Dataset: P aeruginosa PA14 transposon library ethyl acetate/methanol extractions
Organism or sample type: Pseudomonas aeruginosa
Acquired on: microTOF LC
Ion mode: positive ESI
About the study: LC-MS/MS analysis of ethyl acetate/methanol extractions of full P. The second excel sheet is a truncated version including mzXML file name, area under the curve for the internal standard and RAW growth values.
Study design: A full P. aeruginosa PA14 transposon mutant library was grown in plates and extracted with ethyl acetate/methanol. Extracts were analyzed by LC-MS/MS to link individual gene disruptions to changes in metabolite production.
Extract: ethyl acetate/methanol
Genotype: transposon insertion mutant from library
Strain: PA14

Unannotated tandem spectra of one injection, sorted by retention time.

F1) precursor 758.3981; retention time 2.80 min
141.1011 (4), 155.0800 (5), 171.1119 (5), 199.1086 (6), 217.1316 (28), 218.1386 (6), 227.1028 (24), 228.1043 (6), 229.1503 (6), 230.1617 (5), 245.1271 (24), 246.1294 (5), 247.1324 (4), 268.1666 (19), 342.1797 (5), 344.1816 (100), 345.1828 (17), 387.2445 (12), 415.2374 (9), 491.2475 (9), 588.3002 (18), 589.3024 (5)

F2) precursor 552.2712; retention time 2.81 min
155.0780 (9), 183.1452 (12), 197.0777 (6), 211.1427 (26), 229.1569 (69), 230.1478 (10), 245.1363 (6), 261.1263 (7), 288.1073 (6), 293.1930 (6), 296.1447 (10), 325.2274 (6), 332.1727 (6), 336.6954 (7), 338.2177 (7), 342.1381 (20), 438.2044 (9), 439.1944 (36), 440.2039 (22), 441.1798 (6), 491.7594 (7), 552.2762 (100)

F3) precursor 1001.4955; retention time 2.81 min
136.0746 (22), 155.0807 (21), 183.1478 (24), 230.1149 (95), 233.1303 (26), 245.1240 (24), 252.1314 (23), 261.1240 (34), 337.2222 (100), 338.2265 (23), 365.2165 (91), 366.2089 (18), 415.1960 (19), 440.2483 (18), 462.2590 (18), 484.2973 (30), 506.2427 (16), 577.2874 (20), 594.3203 (74), 595.3225 (44), 773.4036 (26), 1001.5070 (43)

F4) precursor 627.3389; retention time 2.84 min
126.0559 (9), 141.1049 (9), 155.0778 (27), 197.1316 (8), 217.1355 (34), 218.1338 (7), 229.1551 (60), 230.1590 (13), 245.1297 (18), 258.1284 (9), 269.1144 (8), 286.1809 (21), 301.1707 (7), 314.1730 (9), 326.2056 (9), 363.0888 (9), 366.6807 (9), 383.2310 (100), 422.1429 (8), 532.3255 (8), 536.2741 (8), 627.3461 (14)

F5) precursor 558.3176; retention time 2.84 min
112.0817 (12), 116.0736 (12), 155.0822 (11), 183.1501 (10), 185.1569 (12), 203.0988 (14), 211.0344 (10), 229.1544 (11), 252.1115 (11), 263.1405 (95), 264.1387 (14), 265.1600 (11), 313.1006 (11), 321.2169 (11), 360.1873 (100), 361.1925 (23), 408.6970 (13), 416.6994 (13), 420.5074 (11), 482.2091 (10), 545.7478 (10), 555.2744 (11)

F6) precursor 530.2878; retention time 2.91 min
70.0616 (7), 120.0841 (6), 121.0818 (6), 127.0868 (21), 136.0773 (7), 155.0815 (22), 156.0837 (16), 200.0686 (6), 217.1250 (10), 229.1535 (100), 230.1563 (18), 252.1616 (6), 253.1140 (6), 274.1655 (8), 284.1377 (18), 300.1533 (7), 302.1419 (8), 308.1234 (7), 379.7073 (7), 399.2033 (7), 400.1591 (10), 423.4265 (8)

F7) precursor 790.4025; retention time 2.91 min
120.0809 (5), 127.0824 (9), 136.0731 (5), 155.0803 (14), 183.1486 (12), 217.1302 (14), 229.1544 (70), 230.1621 (6), 233.1274 (21), 245.1353 (7), 252.1307 (10), 261.1234 (16), 270.1417 (10), 286.1775 (26), 287.1688 (7), 337.2263 (6), 383.2268 (100), 384.2274 (33), 408.1910 (12), 530.2964 (10), 627.3326 (5), 790.4062 (22)

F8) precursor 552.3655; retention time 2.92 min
70.0640 (7), 72.0766 (7), 154.0833 (7), 183.1516 (36), 211.1449 (59), 212.1443 (14), 227.1051 (7), 229.1555 (100), 230.1414 (8), 241.1021 (7), 301.0927 (7), 312.1195 (7), 326.2211 (8), 337.2207 (27), 342.2394 (13), 351.6651 (8), 376.1138 (7), 405.6607 (9), 448.2145 (7), 462.9896 (7), 483.2304 (7), 489.8525 (7)

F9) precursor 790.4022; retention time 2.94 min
120.0795 (12), 136.0734 (11), 155.0827 (8), 217.1289 (6), 229.1557 (57), 230.1580 (12), 233.1284 (21), 234.1377 (4), 245.1312 (11), 261.1241 (22), 270.1499 (5), 286.1766 (37), 383.2279 (100), 384.2299 (16), 390.1739 (4), 408.1870 (8), 505.2321 (6), 530.2990 (8), 531.3020 (5), 627.3511 (4), 790.4128 (22)

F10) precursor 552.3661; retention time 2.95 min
183.1479 (37), 211.1449 (80), 212.1429 (4), 229.1539 (100), 230.1596 (26), 308.1917 (4), 324.2232 (8), 325.2305 (4)

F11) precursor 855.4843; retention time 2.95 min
169.1340 (4), 195.1078 (10), 197.1280 (7), 199.1061 (6), 229.1580 (6), 254.1493 (5), 263.1393 (30), 280.1670 (5), 296.2024 (12), 298.1766 (30), 360.1918 (100), 361.1941 (30), 369.2414 (9), 395.2615 (4), 397.2452 (20), 398.2561 (6), 459.2567 (8), 496.3148 (28), 497.3190 (11)

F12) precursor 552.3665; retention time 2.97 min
86.0921 (5), 183.1479 (32), 184.1474 (4), 211.1429 (48), 212.1473 (9), 229.1541 (100), 230.1559 (14), 324.2254 (8), 342.2382 (11)

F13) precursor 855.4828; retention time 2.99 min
169.1319 (15), 195.1409 (11), 199.1131 (19), 229.1488 (13), 263.1409 (35), 264.1437 (21), 280.1646 (21), 296.1979 (18), 298.1802 (28), 326.2019 (14), 331.1629 (14), 342.1799 (22), 360.1929 (100), 361.1982 (23), 397.2403 (70), 398.2367 (17), 425.1866 (14), 496.3151 (43), 497.3020 (18), 512.2959 (11), 609.2619 (14), 844.7985 (14)

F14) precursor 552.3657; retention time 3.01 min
86.0939 (7), 98.0616 (4), 165.1386 (4), 183.1484 (31), 184.1505 (5), 211.1442 (52), 212.1453 (10), 229.1541 (100), 230.1560 (15), 272.2755 (4), 278.2213 (8), 296.2296 (5), 306.2165 (6), 324.2267 (14), 421.2824 (4)

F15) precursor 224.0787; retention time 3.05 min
113.9711 (7), 130.0330 (8), 138.9584 (7), 152.0491 (14), 153.0449 (10), 156.9772 (7), 170.0566 (5), 170.9555 (7), 174.9878 (6), 179.0616 (100), 180.0609 (6), 181.0771 (10), 188.9753 (6), 197.0811 (5), 206.9838 (6), 207.0508 (21), 208.0633 (6), 224.0808 (16)

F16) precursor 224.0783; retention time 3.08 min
102.0335 (4), 131.9706 (6), 145.0193 (4), 152.0461 (19), 153.0454 (8), 156.0443 (4), 170.0602 (5), 171.0518 (8), 172.0492 (5), 177.1277 (6), 179.0609 (100), 180.0600 (14), 182.0908 (5), 195.0966 (5), 197.0692 (10), 207.0550 (36), 208.0607 (8), 222.1880 (8)

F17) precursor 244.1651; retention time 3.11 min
120.0812 (4), 130.0601 (6), 159.0644 (38), 160.0751 (10), 172.0742 (3), 184.0744 (4), 185.0876 (4), 244.1690 (100)

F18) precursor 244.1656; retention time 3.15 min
115.0433 (6), 129.0723 (7), 130.0663 (7), 146.0573 (9), 159.0681 (71), 170.0650 (5), 172.0742 (8), 180.0750 (6), 184.0744 (6), 186.0862 (7), 203.0373 (7), 242.1618 (13), 244.1693 (100)

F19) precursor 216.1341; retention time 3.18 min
68.0122 (6), 118.0641 (3), 130.0663 (5), 144.0383 (5), 158.0571 (7), 159.0656 (69), 160.0642 (13), 161.0774 (4), 168.1377 (3), 172.0794 (17), 173.1880 (5), 174.0797 (3), 200.0780 (4), 216.1371 (100)

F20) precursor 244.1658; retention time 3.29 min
130.0665 (10), 131.0643 (12), 132.0586 (12), 158.0574 (15), 159.0663 (100), 160.0701 (28), 164.9996 (17), 172.0745 (90), 173.0849 (28), 178.0962 (10), 184.0746 (13), 185.0749 (12), 187.0595 (11), 188.1004 (13), 194.9454 (18), 199.0878 (16), 208.9656 (9), 218.0272 (11), 233.1029 (12)

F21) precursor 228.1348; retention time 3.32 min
130.0637 (9), 146.0573 (5), 159.0681 (100), 160.0704 (11), 172.0740 (14), 173.0790 (4), 184.0701 (18), 185.0838 (7), 186.0667 (4), 198.0918 (20), 199.0981 (12), 208.0634 (4), 228.1360 (37)

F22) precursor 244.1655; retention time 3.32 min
144.0842 (5), 159.0686 (79), 160.0693 (18), 172.0715 (18), 180.9656 (5), 181.0943 (3), 184.0721 (15), 186.0873 (5), 199.0516 (5), 212.1100 (5), 215.0816 (6), 230.9375 (5), 242.1579 (6), 244.1679 (100)

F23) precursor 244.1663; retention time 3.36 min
98.0509 (4), 120.0461 (4), 130.0661 (4), 158.0570 (8), 159.0660 (37), 160.0707 (8), 168.0756 (2), 172.0770 (15), 173.0788 (5), 174.9876 (3), 184.0701 (3), 185.0746 (3), 186.0859 (4), 198.0812 (2), 200.1139 (3), 207.9252 (4), 216.1109 (2), 226.1481 (3), 242.1561 (6), 244.1683 (100)

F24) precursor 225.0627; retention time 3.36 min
105.0427 (6), 128.0387 (7), 129.0504 (8), 148.0856 (8), 152.0426 (17), 153.0649 (5), 163.1051 (6), 171.0637 (7), 178.1144 (6), 179.0597 (100), 180.0632 (20), 181.0636 (9), 197.0651 (22), 207.0563 (67), 208.0589 (15), 225.0658 (32)

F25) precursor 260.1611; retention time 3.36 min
91.0526 (8), 120.0810 (6), 130.0689 (8), 131.0639 (6), 144.0381 (7), 147.0602 (11), 159.0707 (15), 160.0909 (7), 162.0486 (16), 175.0607 (24), 183.0636 (8), 186.0946 (8), 187.1220 (7), 199.1052 (7), 204.1010 (7), 216.9269 (6), 242.1614 (8), 243.1046 (8), 258.1896 (7), 260.1636 (100)

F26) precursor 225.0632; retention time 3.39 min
152.0499 (11), 153.0458 (4), 170.0551 (6), 171.0550 (6), 179.0603 (100), 180.0619 (14), 197.0710 (14), 207.0557 (36)

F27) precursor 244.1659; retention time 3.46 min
120.0603 (5), 144.0384 (4), 145.0576 (4), 156.0761 (4), 158.0616 (4), 159.0686 (74), 160.0663 (18), 170.1149 (4), 172.0769 (42), 173.0833 (9), 185.0876 (5), 186.0949 (11), 208.9286 (5), 210.0819 (4), 212.1008 (5), 241.2897 (4), 242.1545 (6), 244.1683 (100)

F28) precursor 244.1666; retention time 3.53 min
159.0669 (59), 160.0709 (8), 168.0841 (3), 172.0724 (18), 173.0811 (4), 184.0762 (9), 185.0811 (7), 186.0894 (3), 242.1551 (9), 244.1702 (100)

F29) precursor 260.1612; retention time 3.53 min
107.0448 (8), 120.0393 (5), 142.9846 (10), 159.0645 (18), 160.0694 (12), 162.0582 (5), 163.0565 (5), 164.9831 (5), 172.0779 (12), 174.0566 (5), 175.0638 (36), 176.0603 (5), 186.0647 (7), 188.0712 (8), 188.9754 (6), 189.0853 (5), 200.1232 (7), 202.0937 (8), 252.9523 (6), 258.1809 (19), 260.1630 (100)

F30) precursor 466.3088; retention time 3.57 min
105.0687 (14), 145.0988 (26), 157.0988 (15), 158.0818 (16), 159.1158 (17), 169.1017 (14), 199.1468 (17), 209.1288 (21), 211.1525 (14), 213.1615 (24), 224.1297 (13), 225.1586 (13), 227.1491 (27), 243.1818 (16), 255.1820 (13), 295.2353 (21), 319.2417 (38), 320.2451 (27), 337.2531 (83), 338.2538 (23), 412.2781 (100), 413.2844 (25)

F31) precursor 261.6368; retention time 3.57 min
130.0587 (13), 133.0562 (16), 147.0648 (21), 158.0608 (13), 159.0699 (71), 172.0759 (39), 175.0614 (100), 176.0774 (14), 186.0907 (63), 188.9661 (13), 189.0713 (16), 198.0810 (17), 243.9697 (16)

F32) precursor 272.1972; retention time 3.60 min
143.0776 (5), 145.0419 (8), 146.0647 (4), 158.0488 (6), 159.0655 (54), 160.0666 (6), 168.0755 (4), 172.0771 (17), 173.0849 (16), 175.0549 (6), 184.0747 (30), 185.0829 (25), 186.0857 (4), 188.0735 (5), 193.8871 (5), 198.0900 (10), 199.1072 (4), 201.1068 (6), 212.1095 (4), 229.1581 (6), 270.1886 (34), 272.1988 (100)

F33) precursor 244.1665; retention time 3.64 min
146.0571 (2), 158.0612 (3), 159.0668 (56), 160.0708 (6), 172.0739 (22), 173.0778 (5), 184.0771 (7), 242.1519 (9), 244.1696 (100)

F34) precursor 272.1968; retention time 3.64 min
133.0857 (9), 146.0571 (13), 159.0657 (65), 168.0797 (23), 172.0754 (55), 173.0704 (9), 184.0754 (94), 185.0766 (29), 186.0805 (19), 188.0649 (13), 189.0715 (14), 198.0812 (8), 199.0963 (15), 209.9984 (9), 214.9225 (7), 227.1749 (10), 251.9026 (15), 270.1877 (100)

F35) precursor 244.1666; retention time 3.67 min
130.0654 (5), 158.0581 (8), 159.0674 (70), 160.0710 (8), 172.0746 (19), 173.0790 (6), 184.0751 (14), 242.1525 (5), 244.1686 (100)

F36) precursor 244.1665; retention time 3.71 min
130.0668 (3), 159.0665 (58), 160.0717 (7), 172.0740 (25), 173.0804 (4), 184.0736 (16), 185.0834 (7), 242.1549 (12), 244.1704 (100)

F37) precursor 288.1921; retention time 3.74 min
130.0591 (4), 159.0662 (33), 160.0708 (11), 172.0743 (5), 176.0709 (5), 184.0754 (14), 199.0926 (5), 270.1852 (100), 271.1898 (26)

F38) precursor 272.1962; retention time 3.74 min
120.0394 (3), 130.0664 (3), 159.0683 (32), 160.0770 (8), 161.0723 (2), 168.0777 (3), 172.0772 (12), 173.0837 (5), 175.0638 (3), 184.0766 (24), 185.0819 (22), 186.0870 (8), 187.0963 (2), 198.0906 (5), 200.1053 (3), 205.0496 (5), 253.0843 (3), 254.9638 (3), 256.1050 (2), 260.9114 (3), 270.1855 (50), 272.1997 (100)

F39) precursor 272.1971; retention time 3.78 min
117.0550 (3), 145.0574 (2), 146.0571 (4), 158.0650 (3), 159.0680 (49), 160.0664 (8), 161.0764 (2), 168.0888 (2), 169.0771 (3), 172.0744 (32), 173.0788 (7), 174.0866 (3), 175.0888 (2), 184.0757 (44), 185.0814 (27), 186.0900 (7), 198.0865 (3), 200.0959 (3), 215.0814 (3), 234.9062 (2), 270.1840 (45), 272.2007 (100)

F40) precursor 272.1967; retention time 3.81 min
139.0560 (2), 145.0421 (3), 158.0651 (5), 159.0676 (39), 160.0720 (5), 161.0845 (2), 168.0774 (5), 169.0898 (2), 172.0724 (10), 173.0844 (2), 177.0426 (2), 184.0730 (22), 185.0822 (10), 186.0900 (11), 198.0941 (2), 199.0963 (2), 201.9123 (2), 223.0912 (2), 228.1463 (2), 270.1852 (28), 272.2002 (100)

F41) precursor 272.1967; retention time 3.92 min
131.0712 (4), 146.0571 (5), 158.0602 (5), 159.0676 (100), 160.0724 (6), 162.0567 (5), 169.0853 (5), 170.0564 (8), 172.0744 (47), 173.0813 (16), 184.0768 (49), 185.0816 (38), 186.0929 (22), 198.0929 (5), 200.1048 (4), 228.1366 (5), 270.1852 (89)

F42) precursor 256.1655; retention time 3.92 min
156.0838 (13), 159.0680 (100), 160.0667 (16), 162.0405 (13), 172.0765 (26), 184.0699 (22), 185.0873 (16), 186.0564 (59), 199.0872 (18), 235.0137 (18), 235.9429 (12), 252.9418 (12)

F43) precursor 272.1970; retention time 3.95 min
158.0570 (4), 159.0669 (40), 160.0713 (4), 168.0811 (7), 170.0565 (3), 172.0754 (28), 173.0798 (15), 184.0738 (30), 185.0811 (22), 186.0913 (6), 198.0876 (6), 199.1000 (3), 270.1851 (50), 272.1994 (100)

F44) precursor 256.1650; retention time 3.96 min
140.0348 (28), 143.0496 (22), 147.0680 (14), 159.0649 (100), 160.0667 (13), 161.0683 (18), 168.0783 (18), 169.1102 (17), 172.0690 (25), 175.0627 (14), 177.0425 (19), 184.0703 (38), 186.0843 (43), 188.0649 (18), 200.0688 (17), 209.9614 (32), 210.0907 (13), 222.0261 (20), 224.1110 (19), 235.0332 (15), 254.1497 (13), 256.1639 (36)

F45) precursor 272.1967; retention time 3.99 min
130.0660 (3), 158.0569 (3), 159.0663 (43), 160.0708 (7), 168.0809 (4), 172.0760 (16), 173.0873 (2), 174.0864 (3), 183.0779 (2), 184.0757 (23), 185.0832 (11), 186.0865 (5), 198.0887 (3), 242.1513 (2), 270.1839 (33), 272.2000 (100)

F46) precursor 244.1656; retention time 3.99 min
147.0679 (9), 158.0623 (14), 159.0668 (57), 160.0697 (23), 164.9991 (5), 172.0763 (4), 173.0786 (13), 177.0678 (8), 184.0826 (6), 185.0871 (11), 197.1671 (8), 210.0444 (5), 242.1612 (7), 244.1688 (100)

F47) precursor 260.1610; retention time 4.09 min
118.0712 (4), 146.0614 (18), 147.0667 (37), 159.0676 (41), 160.0663 (8), 172.0776 (29), 173.0766 (5), 174.0541 (14), 175.0618 (100), 176.0647 (26), 186.0592 (13), 188.0687 (17), 189.0711 (9), 202.0826 (6), 252.9527 (10), 258.1843 (94)

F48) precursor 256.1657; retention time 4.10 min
131.0789 (9), 132.0440 (13), 146.0652 (8), 147.0684 (10), 159.0689 (78), 168.0707 (16), 169.0858 (8), 172.0740 (100), 173.0921 (7), 174.0954 (22), 175.0619 (22), 176.0775 (11), 177.0430 (13), 184.0748 (92), 185.0835 (31), 186.0596 (38), 188.0742 (12), 189.0721 (12), 200.0153 (10), 200.0784 (9), 242.1522 (8), 251.1211 (11)

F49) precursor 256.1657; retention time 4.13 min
84.0816 (13), 130.0593 (13), 130.1611 (8), 131.0717 (9), 145.0458 (8), 147.0685 (10), 156.8897 (8), 158.0655 (12), 159.0670 (100), 160.0834 (10), 167.0695 (11), 168.0799 (8), 172.0746 (45), 173.0775 (28), 175.0641 (22), 176.0691 (7), 184.0734 (72), 185.0820 (91), 186.0590 (41), 188.0686 (11), 198.0909 (9), 198.9171 (8)

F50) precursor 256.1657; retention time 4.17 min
128.0679 (7), 145.0502 (8), 146.0576 (6), 147.0607 (5), 158.0575 (16), 159.0667 (100), 172.0769 (50), 173.0802 (22), 173.9274 (8), 174.0790 (6), 175.0654 (13), 184.0774 (26), 186.0568 (28), 188.0831 (5), 200.0650 (4), 209.9344 (11), 256.1680 (19)

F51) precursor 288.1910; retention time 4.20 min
120.0490 (14), 129.0725 (12), 146.0591 (34), 154.0602 (13), 155.0746 (16), 158.0626 (32), 159.0688 (100), 160.0753 (14), 161.0769 (11), 162.0558 (25), 168.0927 (14), 171.0726 (13), 172.0767 (43), 173.0793 (23), 175.0605 (28), 176.0716 (17), 183.0659 (24), 184.0762 (21), 198.0883 (25), 199.0965 (20), 226.1296 (11), 286.1855 (71)

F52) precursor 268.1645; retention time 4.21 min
159.0667 (26), 168.0813 (10), 172.0739 (22), 184.0746 (100), 185.0816 (33), 186.0898 (10), 198.0915 (11)

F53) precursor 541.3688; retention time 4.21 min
149.0073 (7), 166.0248 (5), 184.0746 (7), 203.9742 (9), 212.1567 (5), 250.9091 (6), 267.1155 (5), 270.1826 (100), 271.1908 (27), 272.2033 (74), 273.2031 (8), 273.3394 (5), 274.0126 (6), 312.2897 (5), 322.2122 (5), 357.1745 (6), 395.4836 (6), 407.2558 (8), 451.9351 (5), 453.9700 (6), 454.7716 (5)

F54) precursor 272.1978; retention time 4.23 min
159.0672 (91), 160.0717 (10), 168.0801 (5), 172.0753 (43), 173.0817 (12), 184.0753 (73), 185.0818 (30), 186.0881 (12), 198.0922 (6), 270.1860 (100)

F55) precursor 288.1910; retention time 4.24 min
109.1058 (8), 153.0650 (14), 159.0666 (100), 162.0517 (19), 172.0739 (24), 173.0626 (12), 175.0603 (40), 176.0621 (13), 183.0556 (8), 184.0745 (16), 185.0850 (16), 186.0812 (27), 188.0660 (14), 198.0867 (15), 211.0904 (14), 214.1203 (9), 222.0742 (10), 225.1052 (10), 243.1452 (9), 246.1861 (11), 270.1661 (11), 286.1808 (76)

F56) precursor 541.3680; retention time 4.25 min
270.1853 (100), 271.1881 (15), 272.2011 (67), 273.1992 (12), 360.1562 (4)

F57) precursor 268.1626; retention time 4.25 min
159.0675 (23), 168.0795 (12), 172.0764 (24), 173.0808 (5), 184.0760 (100), 185.0827 (42), 186.0899 (13), 198.0910 (14)

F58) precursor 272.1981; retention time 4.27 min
159.0672 (89), 160.0716 (10), 168.0796 (8), 172.0757 (49), 173.0819 (10), 184.0756 (65), 185.0821 (33), 186.0896 (10), 198.0914 (8), 270.1868 (100)

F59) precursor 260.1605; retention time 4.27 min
119.0705 (2), 130.0663 (2), 133.0565 (2), 134.9380 (2), 146.0583 (9), 147.0680 (13), 147.9818 (3), 148.0632 (2), 172.0742 (3), 174.0531 (5), 175.0623 (40), 176.0687 (7), 177.0647 (2), 186.0566 (7), 188.0729 (11), 189.0729 (3), 190.0811 (3), 198.0905 (2), 202.0847 (3), 239.9845 (3), 258.1515 (11), 260.1639 (100)

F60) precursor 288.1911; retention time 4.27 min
142.0638 (7), 145.0422 (7), 146.0573 (10), 147.0582 (14), 148.0748 (8), 158.0608 (7), 159.0664 (100), 160.0716 (15), 162.0572 (19), 170.0567 (7), 172.0755 (17), 175.0581 (25), 183.0620 (9), 184.0730 (23), 186.0851 (16), 188.0635 (10), 198.0918 (27), 202.0893 (12), 212.1007 (8), 239.0375 (7), 240.1414 (15), 286.1777 (34)

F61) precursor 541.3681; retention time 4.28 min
270.1870 (76), 271.1881 (23), 272.2023 (100), 273.1984 (5)

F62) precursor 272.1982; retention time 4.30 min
159.0672 (100), 160.0732 (9), 168.0799 (6), 172.0760 (49), 173.0805 (13), 184.0750 (69), 185.0814 (31), 186.0895 (13), 198.0914 (7), 270.1849 (79)

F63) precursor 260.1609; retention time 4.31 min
118.0640 (2), 146.0591 (5), 147.0656 (11), 148.0746 (2), 156.0759 (2), 160.0721 (2), 161.0490 (2), 172.0739 (3), 174.0559 (7), 175.0619 (39), 176.0629 (4), 186.0509 (23), 187.0587 (5), 188.0689 (10), 189.0789 (10), 200.0688 (3), 200.9533 (2), 216.1015 (2), 224.9132 (2), 252.9520 (3), 258.1501 (14), 260.1638 (100)
